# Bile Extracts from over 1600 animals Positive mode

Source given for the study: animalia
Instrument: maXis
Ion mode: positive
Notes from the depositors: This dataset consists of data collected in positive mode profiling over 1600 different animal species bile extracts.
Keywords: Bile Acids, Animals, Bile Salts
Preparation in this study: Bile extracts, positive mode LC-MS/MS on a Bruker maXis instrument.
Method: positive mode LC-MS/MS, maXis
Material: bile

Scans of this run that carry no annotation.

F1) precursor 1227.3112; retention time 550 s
239.0968 | 49
240.0991 | 45
298.0819 | 63
300.0744 | 62
301.0265 | 37
302.0689 | 46
355.0643 | 73
356.0656 | 72
357.0683 | 44
359.0723 | 51
360.0268 | 41
371.0757 | 53
371.1034 | 53
372.0927 | 65
373.0759 | 72
374.0818 | 33
375.1041 | 37
429.0838 | 46
430.0854 | 39
431.0832 | 92
445.1153 | 38
448.0808 | 35
876.6681 | 32
1225.0974 | 64
1225.1943 | 184
1225.2917 | 793
1227.3027 | 1000

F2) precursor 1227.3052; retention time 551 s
167.0579 | 35
223.0653 | 37
239.1007 | 42
297.0902 | 33
299.0541 | 94
300.0496 | 37
355.0676 | 73
356.0771 | 177
357.0422 | 78
357.0837 | 97
359.0112 | 67
360.0385 | 31
362.9989 | 30
371.1002 | 66
372.0555 | 33
372.1022 | 37
373.0969 | 100
430.0948 | 65
431.0824 | 52
445.0984 | 44
446.1205 | 53
447.1060 | 50
503.1031 | 37
505.1054 | 32
1225.0535 | 55
1225.1395 | 49
1225.3054 | 740
1225.5938 | 30
1225.7471 | 30
1227.3085 | 1000

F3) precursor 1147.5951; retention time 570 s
308.8593 | 55
368.9908 | 94
369.0449 | 735
370.0203 | 57
370.0511 | 99
371.0327 | 215
521.9520 | 53
544.9489 | 87
544.9926 | 192
545.0694 | 1000
546.0589 | 216
547.0677 | 436
548.0756 | 71
549.0494 | 46
603.5312 | 173
1147.5984 | 99

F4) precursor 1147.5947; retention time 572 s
226.9518 | 75
239.0996 | 92
267.2405 | 52
355.0719 | 56
357.0551 | 59
369.0379 | 427
369.9890 | 53
370.9264 | 55
371.0371 | 347
545.0695 | 1000
546.0305 | 89
546.0744 | 388
547.0641 | 361
548.0689 | 62
575.7971 | 52
601.9393 | 53
821.5370 | 62

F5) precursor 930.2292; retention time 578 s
146.9861 | 52
216.9189 | 67
226.9489 | 139
275.1296 | 37
296.9305 | 39
299.0643 | 72
300.0602 | 36
301.0651 | 83
355.0733 | 134
357.0699 | 100
373.0872 | 47
420.8627 | 37
421.8719 | 38
505.0958 | 47
578.5067 | 43
643.1720 | 36
930.2237 | 1000

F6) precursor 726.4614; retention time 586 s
685.4354 | 1000
686.4423 | 431
687.4412 | 103

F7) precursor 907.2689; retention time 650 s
158.9682 | 120
167.0570 | 459
169.0591 | 88
221.0832 | 156
225.0456 | 427
226.0530 | 113
226.8958 | 97
226.9512 | 398
239.0956 | 1000
240.0898 | 252
285.0069 | 93
294.9453 | 86
295.0930 | 107
299.0345 | 165
299.0644 | 549
300.0578 | 154
301.0584 | 160
303.0242 | 218
355.0221 | 134
355.0717 | 757
356.0688 | 407
357.0509 | 183
358.0650 | 94
359.0286 | 431
360.0245 | 349
361.0213 | 102
362.0314 | 85
362.9264 | 172
373.0592 | 134
415.0296 | 259
415.0697 | 83
418.9930 | 230
429.0885 | 283
430.0894 | 336
431.0991 | 139
776.4795 | 88

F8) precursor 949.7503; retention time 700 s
127.1144 | 75
192.0062 | 45
305.2455 | 49
577.5063 | 56
578.5192 | 49
599.4999 | 95
600.5271 | 111
604.5539 | 49
881.6153 | 146
881.7617 | 1000
882.6560 | 75
882.7601 | 482
883.7574 | 184
884.7938 | 69

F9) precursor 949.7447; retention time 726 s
577.4741 | 84
577.5148 | 48
599.5137 | 104
601.4748 | 42
625.5063 | 56
626.5201 | 64
881.7592 | 1000
882.7604 | 509
883.7515 | 152

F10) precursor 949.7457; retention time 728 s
575.5076 | 46
577.4878 | 42
577.5219 | 103
599.5053 | 63
600.5040 | 126
603.5353 | 106
812.5121 | 46
881.5653 | 83
881.6064 | 73
881.7578 | 1000
882.5906 | 55
882.6517 | 123
882.7631 | 742
883.7775 | 195

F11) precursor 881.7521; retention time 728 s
137.1097 | 46
165.1668 | 56
226.9507 | 57
463.2015 | 64
577.5170 | 211
578.5159 | 49
599.3948 | 52
599.5056 | 144
600.5009 | 54
603.4705 | 52
603.5229 | 99
605.5618 | 68
625.5295 | 109
881.7525 | 1000

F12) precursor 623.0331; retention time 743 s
125.9915 | 85
245.9432 | 51
269.9363 | 69
274.9385 | 58
287.9430 | 91
289.9504 | 51
291.9360 | 55
309.9487 | 85
311.9319 | 68
329.9562 | 42
331.9558 | 168
333.9490 | 69
351.9619 | 150
353.9541 | 93
371.9680 | 53
393.9691 | 323
413.9299 | 43
413.9724 | 197
414.9792 | 46
415.9710 | 128
416.9285 | 44
455.9733 | 169
457.9626 | 54
475.9944 | 296
477.8787 | 42
477.9890 | 432
478.9861 | 47
539.8742 | 63
540.0073 | 1000
541.0120 | 175
558.0152 | 271
623.0330 | 940

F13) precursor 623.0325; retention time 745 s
204.9730 | 49
247.9360 | 42
269.9345 | 46
287.9482 | 45
289.9433 | 85
309.9443 | 40
311.9457 | 55
331.9538 | 140
333.9492 | 40
351.9596 | 109
352.9469 | 49
353.9510 | 39
373.9535 | 47
393.9684 | 222
411.9875 | 58
413.9762 | 150
415.9767 | 138
416.9615 | 50
455.9912 | 230
457.9786 | 90
475.9961 | 198
477.9877 | 419
478.9794 | 91
540.0054 | 961
541.0037 | 80
558.0101 | 297
623.0311 | 1000

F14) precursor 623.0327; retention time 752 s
125.9930 | 45
204.9716 | 41
274.9297 | 40
287.9474 | 50
288.9334 | 43
289.9424 | 68
290.9261 | 71
291.9415 | 54
311.9497 | 54
329.9491 | 43
331.9566 | 138
333.9479 | 63
351.9547 | 92
353.9593 | 72
373.9648 | 79
393.9693 | 210
395.9660 | 48
413.9753 | 209
414.9658 | 53
415.9774 | 142
455.9869 | 220
457.9848 | 55
475.9953 | 254
477.9865 | 382
478.9844 | 58
540.0067 | 1000
541.0006 | 130
558.0154 | 345
559.0255 | 49
623.0306 | 903

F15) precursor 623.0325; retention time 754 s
245.9404 | 44
287.9471 | 70
289.9425 | 66
290.9184 | 45
291.9406 | 79
329.9620 | 41
331.9503 | 155
351.9544 | 108
353.9543 | 60
373.9685 | 52
393.9700 | 209
395.9650 | 49
413.9782 | 171
415.9699 | 109
416.9565 | 42
455.9879 | 205
457.9823 | 86
475.9940 | 251
477.9895 | 399
478.9779 | 48
540.0070 | 1000
541.0050 | 129
558.0172 | 321
559.0241 | 46
623.0314 | 908

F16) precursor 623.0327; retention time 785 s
125.9927 | 77
269.9347 | 40
287.9454 | 60
289.9447 | 73
290.9288 | 45
291.9366 | 41
292.9254 | 41
311.9498 | 46
329.9590 | 70
331.9560 | 122
351.9593 | 107
353.9585 | 50
373.9623 | 49
393.9684 | 238
395.9656 | 50
413.9759 | 197
415.9709 | 183
455.9887 | 213
457.9802 | 86
475.9937 | 265
477.9883 | 461
478.9922 | 65
540.0049 | 1000
541.0124 | 140
558.0193 | 366
623.0327 | 997

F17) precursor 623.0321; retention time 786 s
204.9748 | 54
269.9350 | 53
287.9483 | 50
289.9433 | 84
290.9297 | 40
291.9358 | 44
329.9539 | 47
331.9512 | 125
333.9481 | 52
351.9572 | 80
353.9499 | 50
373.9639 | 43
393.9690 | 235
395.9685 | 44
413.9771 | 172
415.9706 | 131
455.9881 | 208
457.9872 | 71
475.9948 | 253
477.9888 | 396
540.0063 | 1000
541.0076 | 119
558.0161 | 304
559.0019 | 41
623.0325 | 863

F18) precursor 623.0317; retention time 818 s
287.9441 | 43
289.9442 | 108
290.9308 | 49
291.9390 | 45
311.9433 | 43
329.9604 | 47
331.9541 | 136
351.9589 | 105
353.9552 | 52
391.9724 | 44
393.9667 | 269
395.9736 | 50
413.9743 | 146
415.9733 | 149
455.9882 | 222
457.9832 | 62
475.9934 | 218
477.9895 | 439
478.9815 | 56
540.0059 | 1000
541.0109 | 115
558.0193 | 332
623.0308 | 797

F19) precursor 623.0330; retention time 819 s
204.9742 | 49
269.9353 | 48
287.9453 | 62
289.9431 | 87
290.9314 | 42
291.9429 | 45
292.9258 | 41
329.9596 | 51
331.9536 | 116
333.9514 | 54
351.9575 | 94
352.9446 | 54
353.9543 | 44
393.9713 | 243
395.9669 | 55
413.9776 | 200
415.9717 | 137
455.9878 | 247
457.9793 | 66
475.9926 | 241
477.9893 | 439
478.9791 | 49
540.0056 | 1000
541.0096 | 145
558.0146 | 306
559.0261 | 45
623.0327 | 814
